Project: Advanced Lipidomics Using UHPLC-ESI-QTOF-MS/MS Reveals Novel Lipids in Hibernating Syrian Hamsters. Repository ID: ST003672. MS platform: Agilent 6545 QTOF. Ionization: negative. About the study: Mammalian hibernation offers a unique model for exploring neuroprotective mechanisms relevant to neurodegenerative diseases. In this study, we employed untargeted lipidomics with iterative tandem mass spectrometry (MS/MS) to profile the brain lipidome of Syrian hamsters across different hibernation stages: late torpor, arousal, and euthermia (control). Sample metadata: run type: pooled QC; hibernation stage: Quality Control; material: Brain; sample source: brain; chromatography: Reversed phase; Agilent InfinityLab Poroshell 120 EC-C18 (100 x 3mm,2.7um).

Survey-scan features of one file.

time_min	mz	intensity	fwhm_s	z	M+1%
12.11	1154.688	3.0e3	4	1	61
12.11	1082.917	2.5e3	2	1	65
12.11	841.568	2.2e3	4	-	-
12.11	696.550	1.7e3	24	-	-
12.11	936.738	1.4e3	2	-	-
12.11	627.522	8.0e2	5	-	-
12.12	551.503	1.8e3	37	-	-
12.12	303.231	1.5e3	5	-	-
12.12	739.590	1.4e3	4	-	-
12.12	1278.678	1.2e3	3	-	-
12.12	923.571	9.3e2	2	-	-
12.13	1084.602	3.4e3	5	-	-
12.13	1110.618	2.1e3	5	-	-
12.13	867.597	2.0e3	14	-	-
12.13	1196.676	1.9e3	4	1	63
12.13	962.757	1.9e3	3	1	80
12.13	613.497	1.2e3	3	-	-
12.13	1167.608	1.1e3	2	-	-
12.14	631.506	4.6e3	3	1	46
12.14	1028.616	4.4e3	5	1	52
12.14	639.512	4.3e3	3	1	46
12.14	884.717	3.5e3	3	-	-
12.14	382.376	3.3e3	22	-	-
12.14	648.286	1.7e3	4	-	-
12.14	306.218	1.4e3	49	-	-
12.14	1192.621	1.1e3	3	-	-
12.14	923.597	9.9e2	4	-	-
12.14	973.633	9.6e2	2	-	-
12.14	600.346	8.6e2	3	-	-
12.15	293.176	5.4e3	397	-	-
12.15	595.541	4.1e3	23	1	41
12.15	861.678	3.1e3	3	-	-
12.15	798.682	2.2e3	2	1	62
12.15	171.138	1.6e3	41	-	-
12.15	914.686	1.6e3	3	-	-
12.15	309.278	1.5e3	4	-	-
12.15	223.081	1.5e3	18	-	-
12.15	949.597	1.1e3	4	-	-
12.15	457.276	1.0e3	3	-	-
12.15	1004.767	4.2e3	2	1	63
12.15	695.635	4.0e3	3	1	32
12.15	287.993	3.5e3	131	-	-
12.15	834.658	2.7e3	3	1	51
12.15	899.695	2.1e3	2	-	-
12.15	744.624	1.8e3	2	-	-
12.15	278.186	1.8e3	74	-	-
12.15	1062.017	1.6e3	283	-	-
12.15	443.337	1.2e3	2	-	-
12.15	418.325	1.1e3	5	-	-
12.15	312.297	9.0e2	5	-	-
12.15	754.639	8.5e2	2	-	-
12.16	1030.783	4.5e3	3	1	82
12.16	836.696	2.3e3	3	1	48
12.16	521.274	2.2e3	5	-	-
12.16	415.306	1.8e3	2	-	-
12.16	768.669	1.7e3	4	1	68
12.16	771.643	1.5e3	3	-	-
12.17	1034.709	5.2e3	3	1	58
12.17	924.674	4.4e3	3	1	58
12.17	981.772	3.4e3	2	1	36
12.17	871.627	2.2e3	12	-	-
12.17	970.668	1.8e3	2	-	-
12.17	974.688	1.4e3	2	-	-
12.17	1138.693	1.3e3	2	-	-
12.17	701.572	1.2e3	7	-	-
12.17	855.657	9.4e2	2	-	-
12.18	726.540	5.8e3	3	1	47
12.18	1056.690	2.9e3	3	1	50
12.18	924.805	2.7e3	3	1	63
12.18	736.644	2.7e3	4	1	55
12.18	778.652	1.8e3	2	-	-
12.18	958.789	1.7e3	3	-	-
12.18	728.621	8.5e2	4	-	-
12.18	306.026	8.3e2	5	-	-
12.18	741.635	8.0e2	2	-	-
12.19	1006.783	5.3e3	3	1	60
12.19	620.598	3.5e3	3	1	48
12.19	158.974	3.3e3	6	-	-
12.19	738.657	2.4e3	4	1	52
12.19	746.641	2.3e3	4	1	46
12.19	866.590	2.2e3	9	-	-
12.19	972.806	2.0e3	3	1	91
12.19	938.821	1.9e3	4	1	72
12.19	130.943	1.9e3	4	-	-
12.19	650.608	1.8e3	3	-	-
12.19	699.631	1.3e3	3	-	-
12.19	948.593	1.3e3	10	-	-
12.19	786.626	1.2e3	3	-	-
12.19	986.820	1.2e3	2	1	61
12.19	974.608	9.7e2	12	-	-
12.20	734.592	5.5e3	4	1	44
12.20	1038.786	2.2e3	4	1	59
12.20	664.623	2.0e3	5	-	-
12.20	720.649	1.6e3	3	-	-
12.20	722.633	1.1e3	3	-	-
12.20	665.527	1.1e3	4	-	-
12.20	666.611	8.6e2	5	-	-
12.20	793.655	3.2e3	5	1	60
12.20	742.653	1.3e3	7	-	-
12.20	690.639	8.6e2	2	-	-
